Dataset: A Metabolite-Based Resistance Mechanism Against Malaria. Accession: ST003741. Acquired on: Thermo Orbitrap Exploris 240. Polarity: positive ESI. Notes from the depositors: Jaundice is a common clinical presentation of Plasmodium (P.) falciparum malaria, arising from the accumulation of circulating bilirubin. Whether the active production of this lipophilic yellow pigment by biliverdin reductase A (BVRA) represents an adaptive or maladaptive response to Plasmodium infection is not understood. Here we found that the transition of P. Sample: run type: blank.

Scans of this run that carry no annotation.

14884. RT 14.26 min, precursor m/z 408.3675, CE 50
strong (>30%): 55.131 58.261 63.843 73.648 249.096

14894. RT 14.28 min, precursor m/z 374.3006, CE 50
strong (>30%): 60.810 61.729 173.494 196.086 352.391

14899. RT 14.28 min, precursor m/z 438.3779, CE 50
strong (>30%): 54.532 64.782 94.700 101.240 111.652 127.652 223.158 227.799

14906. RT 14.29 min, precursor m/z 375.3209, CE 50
strong (>30%): 53.221 54.130 56.371 59.381 67.913 104.233 112.318 127.327 180.436 183.638

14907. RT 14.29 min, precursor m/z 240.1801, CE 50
strong (>30%): 59.560 125.615 132.425 139.220 154.960

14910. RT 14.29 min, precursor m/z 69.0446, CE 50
strong (>30%): 69.045
medium (5-30%): 40.402 43.125 43.250 50.578 51.912

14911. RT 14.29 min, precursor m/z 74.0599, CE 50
strong (>30%): 46.065
medium (5-30%): 74.060

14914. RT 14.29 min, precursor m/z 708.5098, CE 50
strong (>30%): 109.192 151.760 212.598 327.079 439.204 495.266

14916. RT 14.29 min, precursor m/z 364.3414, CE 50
strong (>30%): 50.181 51.239 54.748 89.188 95.161 97.615 116.600 197.491 219.957

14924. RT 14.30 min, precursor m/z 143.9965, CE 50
strong (>30%): 45.512 58.773 72.081 79.552
medium (5-30%): 75.736

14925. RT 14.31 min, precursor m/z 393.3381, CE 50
strong (>30%): 322.253
medium (5-30%): 56.636 116.465

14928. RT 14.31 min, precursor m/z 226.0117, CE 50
strong (>30%): 56.217 77.455 89.579 122.088 186.716

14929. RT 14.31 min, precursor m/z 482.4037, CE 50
strong (>30%): 89.060 89.872 220.195 340.078

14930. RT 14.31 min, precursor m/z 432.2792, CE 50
strong (>30%): 70.894 74.069 76.050 220.880

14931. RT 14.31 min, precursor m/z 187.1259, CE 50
strong (>30%): 68.973 118.967 119.976
medium (5-30%): 81.175 97.639 141.398

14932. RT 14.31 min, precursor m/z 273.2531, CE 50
strong (>30%): 54.683 88.821 99.602 133.523 180.081 257.510

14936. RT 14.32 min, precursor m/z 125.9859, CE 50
strong (>30%): 40.951 48.079 84.960 108.045

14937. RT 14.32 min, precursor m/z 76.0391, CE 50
strong (>30%): 46.718 56.216 60.033 76.039

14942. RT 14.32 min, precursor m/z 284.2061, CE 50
strong (>30%): 53.908 58.835 72.769 100.389 152.706

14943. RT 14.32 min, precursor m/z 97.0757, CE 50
strong (>30%): 97.076
medium (5-30%): 97.039

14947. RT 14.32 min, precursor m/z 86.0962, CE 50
strong (>30%): 67.372 86.096

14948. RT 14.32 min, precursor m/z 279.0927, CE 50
strong (>30%): 55.927 155.196 195.066 279.096

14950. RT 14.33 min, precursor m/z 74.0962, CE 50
strong (>30%): 74.096
medium (5-30%): 46.065

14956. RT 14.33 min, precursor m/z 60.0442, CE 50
strong (>30%): 43.018 60.044
weak (<5%): 42.034 48.061

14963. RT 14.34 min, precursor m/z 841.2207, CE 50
strong (>30%): 110.071 158.343 160.180 222.659 255.123

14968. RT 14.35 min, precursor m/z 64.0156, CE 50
strong (>30%): 42.132 46.788

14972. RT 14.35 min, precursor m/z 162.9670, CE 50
strong (>30%): 43.263 58.115 81.647 94.180 94.350 106.921 115.684 129.440 158.613

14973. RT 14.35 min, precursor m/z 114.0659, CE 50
strong (>30%): 44.049 72.081 114.066
medium (5-30%): 58.065 73.976

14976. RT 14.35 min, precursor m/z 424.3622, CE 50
strong (>30%): 51.232 59.352 59.389 77.036 105.345 170.608

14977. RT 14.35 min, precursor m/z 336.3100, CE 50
strong (>30%): 75.894 92.885 109.769

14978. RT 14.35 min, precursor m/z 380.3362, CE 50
strong (>30%): 51.428 54.243 65.256 105.044 369.083

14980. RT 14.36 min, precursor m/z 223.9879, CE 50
strong (>30%): 71.728 77.917 80.472 99.749 148.740

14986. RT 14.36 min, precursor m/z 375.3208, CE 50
strong (>30%): 57.950 81.494 104.900 108.162 115.704 120.753 124.655 131.428 140.353 171.420 194.357 214.655 282.622 356.602

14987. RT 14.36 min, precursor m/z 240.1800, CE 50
strong (>30%): 57.828 59.448 60.677 72.228 108.378 136.330 185.275

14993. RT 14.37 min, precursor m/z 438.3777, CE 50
strong (>30%): 53.854 80.823 89.397 90.377 111.323

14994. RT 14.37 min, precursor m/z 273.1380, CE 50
strong (>30%): 159.631 165.997 167.073 180.081

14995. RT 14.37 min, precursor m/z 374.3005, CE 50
strong (>30%): 68.954 70.530 108.432 147.972 166.784 323.781

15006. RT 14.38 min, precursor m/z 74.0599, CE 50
strong (>30%): 46.065
medium (5-30%): 74.060

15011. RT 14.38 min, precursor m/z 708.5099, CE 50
strong (>30%): 93.019 160.000 367.674 396.145 551.328

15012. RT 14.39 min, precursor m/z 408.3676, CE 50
strong (>30%): 51.399 55.521 56.564 90.979 99.385 122.414 221.706 247.898 356.576

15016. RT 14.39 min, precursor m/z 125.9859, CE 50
strong (>30%): 45.324 49.095 50.524 64.436 84.960 90.378 91.929 94.700

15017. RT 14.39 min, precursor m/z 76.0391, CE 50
strong (>30%): 74.154 76.039

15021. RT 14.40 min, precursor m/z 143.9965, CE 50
strong (>30%): 47.875 72.081 76.010 79.963 99.196

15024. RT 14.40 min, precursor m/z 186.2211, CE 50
strong (>30%): 59.940 100.967
medium (5-30%): 116.962 117.970 118.978 141.994 144.957
weak (<5%): 74.007

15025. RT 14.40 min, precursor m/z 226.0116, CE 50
strong (>30%): 74.963 125.669 168.690

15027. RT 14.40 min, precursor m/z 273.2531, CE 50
strong (>30%): 54.610 76.286 76.484 161.268 180.081 188.150

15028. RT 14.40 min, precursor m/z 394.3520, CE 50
strong (>30%): 58.460 174.744 277.419 297.228

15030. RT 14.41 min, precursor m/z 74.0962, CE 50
strong (>30%): 74.096
medium (5-30%): 46.065

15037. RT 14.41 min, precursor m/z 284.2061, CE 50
strong (>30%): 61.693 65.698 81.390 164.743 278.760

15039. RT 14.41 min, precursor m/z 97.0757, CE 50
strong (>30%): 97.076
medium (5-30%): 44.143 63.018 70.180 75.555

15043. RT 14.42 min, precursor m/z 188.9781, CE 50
strong (>30%): 44.615 46.499 52.005 107.429

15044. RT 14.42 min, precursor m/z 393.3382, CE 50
strong (>30%): 322.254
medium (5-30%): 121.122 136.548 185.206 192.626

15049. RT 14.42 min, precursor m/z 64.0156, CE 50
strong (>30%): 40.179 43.174 58.573

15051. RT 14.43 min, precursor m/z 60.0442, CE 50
strong (>30%): 43.018 60.044
weak (<5%): 42.034

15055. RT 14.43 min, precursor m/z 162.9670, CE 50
strong (>30%): 40.386 43.115 54.869 73.360

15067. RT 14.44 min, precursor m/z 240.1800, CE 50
strong (>30%): 51.688 58.837 78.114 78.374 90.021

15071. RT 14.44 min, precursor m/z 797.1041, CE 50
strong (>30%): 96.165 206.318 391.442 481.569

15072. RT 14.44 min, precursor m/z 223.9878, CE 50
strong (>30%): 58.919 76.492 77.404 102.032 119.947

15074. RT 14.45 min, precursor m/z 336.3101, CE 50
strong (>30%): 59.610 94.771 119.757 125.794 128.045 133.220

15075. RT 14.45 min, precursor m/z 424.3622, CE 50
strong (>30%): 50.073 63.280 85.980 98.812 106.838 111.833 128.290 168.535 217.245 228.435 308.535
